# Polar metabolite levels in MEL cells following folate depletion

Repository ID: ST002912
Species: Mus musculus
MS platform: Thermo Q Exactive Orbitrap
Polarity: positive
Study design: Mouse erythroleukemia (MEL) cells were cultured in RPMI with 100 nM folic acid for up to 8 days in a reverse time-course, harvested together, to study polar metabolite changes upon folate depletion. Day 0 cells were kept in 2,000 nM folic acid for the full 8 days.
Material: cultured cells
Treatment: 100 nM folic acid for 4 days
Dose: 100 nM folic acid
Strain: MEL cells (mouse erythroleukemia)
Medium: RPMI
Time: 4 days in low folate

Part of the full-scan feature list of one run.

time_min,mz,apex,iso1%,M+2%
3.30,311.185,5.6e4,-,-
3.32,157.028,1.3e5,-,-
3.32,198.055,1.2e5,-,-
3.32,180.044,1.0e5,-,-
3.32,781.555,6.4e4,-,-
3.32,141.051,6.0e4,-,-
3.32,100.112,5.7e4,-,-
3.32,227.081,5.7e4,-,-
3.32,113.071,5.3e4,-,-
3.35,119.081,1.1e5,-,-
3.35,179.060,8.9e4,-,-
3.35,212.149,6.8e4,-,-
3.35,769.555,6.6e4,-,-
3.37,182.077,8.1e4,-,-
3.37,130.050,7.6e4,-,-
3.42,125.107,6.5e4,-,-
3.45,147.076,4.9e5,-,-
3.45,142.620,1.2e5,-,-
3.45,257.153,7.2e4,-,-
3.45,300.091,7.0e4,-,-
3.45,263.139,6.7e4,-,-
3.45,389.239,6.4e4,-,-
3.45,708.543,5.4e4,-,-
3.47,284.233,1.4e5,-,-
3.47,397.378,7.3e4,12,-
3.47,101.071,6.5e4,-,-
3.47,242.175,6.3e4,-,-
3.47,775.601,5.4e4,-,-
3.49,185.092,5.9e5,-,-
3.49,228.232,2.7e5,-,-
3.49,344.181,6.2e4,-,-
3.49,211.169,5.9e4,-,-
3.49,254.211,5.4e4,-,-
3.52,210.079,1.0e5,-,-
3.52,251.981,9.5e4,-,-
3.52,394.134,8.6e4,-,-
3.52,399.127,7.8e4,-,-
3.52,570.457,7.8e4,-,-
3.52,199.049,7.3e4,-,-
3.52,193.002,6.1e4,-,-
